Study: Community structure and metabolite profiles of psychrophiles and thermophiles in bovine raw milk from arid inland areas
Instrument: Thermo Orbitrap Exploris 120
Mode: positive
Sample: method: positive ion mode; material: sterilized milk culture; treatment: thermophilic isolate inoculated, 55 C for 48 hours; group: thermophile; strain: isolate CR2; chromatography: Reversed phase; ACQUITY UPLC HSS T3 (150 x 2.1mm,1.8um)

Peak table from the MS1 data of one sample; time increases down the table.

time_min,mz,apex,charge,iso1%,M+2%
6.94,410.473,2.3e5,-,-,-
6.94,712.235,2.2e5,-,-,-
6.94,608.240,2.0e5,-,-,-
6.94,543.120,1.9e5,-,-,-
6.94,844.210,1.7e5,-,-,-
6.94,905.571,1.7e5,-,-,-
6.94,358.369,1.6e5,-,-,-
6.94,359.241,1.6e5,-,-,-
6.94,114.066,1.6e5,-,-,-
6.94,933.568,1.3e5,-,-,-
6.95,102.128,1.2e5,-,-,-
6.95,852.806,3.3e5,-,-,-
6.95,885.440,2.0e5,-,-,-
6.95,316.321,2.0e5,-,-,-
6.95,688.492,1.8e5,-,-,-
6.95,180.990,1.7e5,-,-,-
6.95,380.223,1.6e5,-,-,-
6.95,685.654,1.3e5,-,-,-
6.95,600.469,1.3e5,-,-,-
6.95,678.479,4.9e5,1,34,-
6.95,630.410,4.2e5,-,-,-
6.95,853.005,3.0e5,-,-,-
6.95,781.964,2.6e5,-,-,-
6.95,152.995,2.4e5,-,-,-
6.95,683.435,2.4e5,-,-,-
6.95,916.790,1.8e5,-,-,-
6.95,788.417,1.7e5,-,-,-
6.95,797.080,1.7e5,-,-,-
6.95,457.351,1.5e5,-,-,-
6.95,668.308,1.5e5,-,-,-
6.95,429.089,1.4e5,-,-,-
6.95,253.180,1.3e5,-,-,-
6.95,681.447,1.3e5,-,-,-
6.96,299.259,5.0e5,-,-,-
6.96,556.155,1.3e5,-,-,-
6.96,690.637,1.2e5,-,-,-
6.96,844.404,2.2e5,-,-,-
6.96,402.818,1.8e5,-,-,-
6.97,391.285,1.7e5,-,-,-
6.97,385.219,1.7e5,-,-,-
6.97,397.424,1.6e5,-,-,-
6.97,799.402,2.2e5,-,-,-
6.97,441.227,1.7e5,-,-,-
6.97,102.128,1.6e5,-,-,-
6.97,129.066,1.4e5,-,-,-
6.98,590.427,5.7e5,1,46,-
6.98,864.215,2.6e5,-,-,-
6.98,541.372,2.0e5,-,-,-
6.98,974.773,1.4e5,-,-,-
6.98,639.403,5.0e5,-,-,-
6.98,111.522,2.7e5,-,-,-
6.98,137.988,2.0e5,-,-,-
6.98,334.658,1.6e5,-,-,-
6.99,172.133,4.1e5,-,-,-
6.99,561.111,2.5e5,-,-,-
6.99,889.770,2.3e5,-,-,-
6.99,269.227,1.9e5,-,-,-
6.99,691.158,1.7e5,-,-,-
6.99,858.423,1.6e5,-,-,-
6.99,599.399,1.4e5,-,-,-
6.99,668.309,1.4e5,-,-,-
6.99,864.014,3.3e5,-,-,-
6.99,717.446,2.7e5,-,-,-
6.99,367.263,2.6e5,-,-,-
6.99,207.018,1.9e5,-,-,-
6.99,596.385,1.9e5,-,-,-
6.99,942.701,1.7e5,-,-,-
7.00,721.477,4.1e5,-,-,-
7.00,592.247,1.6e5,-,-,-
7.00,650.500,1.5e5,-,-,-
7.00,109.101,1.2e5,-,-,-
7.00,502.374,5.7e5,1,31,-
7.00,551.356,5.2e5,-,-,-
7.00,849.002,3.4e5,-,-,-
7.00,521.345,3.3e5,-,-,-
7.00,846.816,3.3e5,-,-,-
7.00,858.828,1.8e5,-,-,-
7.00,393.207,1.4e5,-,-,-
7.00,109.524,1.4e5,-,-,-
7.00,191.180,1.2e5,-,-,-
7.01,862.031,3.7e5,-,-,-
7.01,776.022,3.4e5,-,-,-
7.01,850.222,3.3e5,-,-,-
7.01,414.322,2.7e5,-,-,-
7.01,781.964,2.4e5,-,-,-
7.01,743.195,2.0e5,-,-,-
7.01,540.447,2.0e5,-,-,-
7.01,262.181,1.9e5,-,-,-
7.01,610.362,1.9e5,-,-,-
7.01,624.629,1.8e5,-,-,-
7.01,912.758,1.7e5,-,-,-
7.01,859.420,1.6e5,-,-,-
7.01,514.332,1.6e5,-,-,-
7.01,599.504,1.5e5,-,-,-
7.01,850.824,4.0e5,-,-,-
7.01,163.991,3.7e5,-,-,-
7.01,139.003,3.3e5,-,-,-
7.01,685.654,2.3e5,-,-,-
7.01,487.361,2.3e5,-,-,-
7.01,213.114,1.9e5,-,-,-
7.01,615.411,1.9e5,-,-,-
7.01,594.683,1.9e5,-,-,-
7.01,430.380,1.7e5,-,-,-
7.01,719.542,1.5e5,-,-,-
7.02,157.013,5.5e5,-,-,-
7.02,270.107,4.5e5,-,-,-
7.02,458.349,3.8e5,-,-,-
7.02,644.909,3.0e5,-,-,-
7.02,670.663,2.9e5,-,-,-
7.02,862.625,2.8e5,-,-,-
7.02,224.128,2.0e5,-,-,-
7.02,130.050,1.2e5,-,-,-
7.02,441.189,5.6e5,-,-,-
7.02,213.076,5.5e5,-,-,-
7.02,185.081,5.4e5,-,-,-
7.02,129.018,5.0e5,-,-,-
7.02,269.139,4.7e5,-,-,-
7.02,375.251,4.7e5,-,-,-
7.02,466.242,4.4e5,-,-,-
7.02,645.410,3.9e5,-,-,-
7.02,847.017,3.5e5,-,-,-
7.02,118.528,3.1e5,-,-,-
7.02,619.436,3.1e5,-,-,-
7.02,847.613,3.0e5,-,-,-
7.02,618.429,2.9e5,-,-,-
7.02,815.434,2.8e5,-,-,-
7.02,839.809,2.5e5,-,-,-
7.02,421.733,2.5e5,-,-,-
7.02,230.140,2.3e5,-,-,-
7.02,370.295,2.2e5,-,-,-
7.02,508.582,2.0e5,-,-,-
7.02,840.206,1.5e5,-,-,-
7.03,560.304,3.1e5,-,-,-
7.03,717.525,2.7e5,-,-,-
7.03,835.810,2.1e5,-,-,-
7.04,327.251,2.3e5,-,-,-
7.04,391.285,2.1e5,-,-,-
7.04,577.127,1.6e5,-,-,-
7.04,816.789,1.6e5,-,-,-
7.04,782.755,4.3e5,-,-,-
7.04,843.813,4.0e5,-,-,-
7.04,411.363,3.7e5,-,-,-
7.04,837.498,3.6e5,-,-,-
7.04,971.206,3.2e5,-,-,-
7.04,596.159,2.5e5,-,-,-
7.04,935.511,2.3e5,-,-,-
7.04,778.563,2.3e5,-,-,-
7.04,438.379,2.3e5,-,-,-
7.04,681.446,2.0e5,-,-,-
7.04,624.629,1.9e5,-,-,-
7.04,396.371,1.8e5,-,-,-
7.04,672.467,1.8e5,-,-,-
7.05,228.232,4.6e5,-,-,-
7.05,609.358,4.5e5,-,-,-
7.05,278.248,3.3e5,-,-,-
7.05,355.246,3.2e5,-,-,-
7.05,844.604,3.2e5,-,-,-
7.05,182.190,2.7e5,-,-,-
7.05,859.616,2.6e5,-,-,-
7.05,817.443,2.4e5,-,-,-
7.05,155.994,1.7e5,-,-,-
7.05,600.406,1.6e5,-,-,-
7.05,221.190,1.6e5,-,-,-
7.05,614.389,1.4e5,-,-,-
7.05,410.472,2.0e5,-,-,-
7.05,364.358,2.1e5,-,-,-
7.05,402.818,2.1e5,-,-,-
7.05,113.017,1.8e5,-,-,-
7.06,909.496,5.8e5,1,63,-
7.06,290.622,4.4e5,2,48,-
7.06,864.416,2.6e5,-,-,-
7.06,577.372,1.9e5,-,-,-
7.06,320.303,1.8e5,-,-,-
7.06,763.220,1.8e5,-,-,-
7.06,467.279,1.7e5,-,-,-
7.06,455.262,1.6e5,-,-,-
7.07,337.202,5.7e5,-,-,-
7.07,991.557,5.4e5,-,-,-
7.07,479.263,4.8e5,-,-,-
7.07,570.422,3.8e5,1,46,-
7.07,986.601,3.1e5,1,74,-
7.07,133.101,3.0e5,-,-,-
7.07,614.448,2.9e5,-,-,-
7.07,875.569,2.9e5,-,-,-
7.07,523.247,2.9e5,-,-,-
7.07,575.377,2.6e5,-,-,-
7.07,488.328,2.5e5,-,-,-
7.07,846.817,2.5e5,-,-,-
7.07,295.173,2.4e5,-,-,-
7.07,189.112,2.4e5,-,-,-
7.07,890.579,2.4e5,-,-,-
7.07,399.236,2.1e5,-,-,-
7.07,591.261,2.1e5,-,-,-
7.07,817.581,1.9e5,-,-,-
7.07,864.616,1.9e5,-,-,-
7.07,974.773,1.9e5,-,-,-
7.07,779.553,1.6e5,-,-,-
7.07,864.013,5.4e5,-,-,-
7.07,853.396,5.4e5,-,-,-
7.07,896.543,3.2e5,-,-,-
